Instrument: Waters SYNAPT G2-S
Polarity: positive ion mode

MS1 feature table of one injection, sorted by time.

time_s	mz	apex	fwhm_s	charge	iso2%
421	495.219	1.3e3	58	-	-
421	339.268	1.1e3	36	-	-
421	481.241	9.0e2	32	-	-
421	301.075	5.4e2	40	-	-
421	303.195	4.7e2	24	-	-
421	549.306	4.4e2	25	-	-
421	503.260	4.3e2	32	-	-
425	140.069	1.7e3	61	-	-
425	510.269	1.6e3	20	-	-
425	509.235	1.1e3	74	-	-
425	467.261	9.7e2	32	-	-
425	469.240	9.4e2	44	-	-
425	308.207	7.6e2	25	-	-
425	371.164	7.1e2	43	-	-
425	525.302	6.6e2	37	-	-
425	453.248	5.8e2	28	-	-
425	291.195	5.1e2	20	-	-
430	289.178	1.8e3	15	-	-
430	377.230	1.5e3	41	-	-
430	379.210	1.2e3	54	-	-
430	361.199	7.6e2	37	-	-
433	110.009	3.6e2	40	-	-
433	201.956	2.8e2	33	-	-
437	443.226	1.5e3	28	-	-
437	305.247	8.1e2	42	-	-
437	383.169	7.7e2	24	-	-
437	479.263	7.0e2	49	-	-
437	102.955	3.4e2	53	-	-
441	395.168	1.6e3	28	-	-
441	368.280	1.3e3	20	-	-
441	247.166	5.4e2	40	-	-
441	195.087	2.6e2	77	-	-
445	419.203	1.5e3	28	1	-
445	271.186	1.5e3	16	-	-
445	441.184	6.3e2	25	-	-
445	401.229	3.8e2	44	-	-
445	181.072	3.7e2	16	-	-
450	405.225	2.0e3	21	-	-
450	537.303	1.3e3	25	-	-
450	633.358	7.7e2	28	-	-
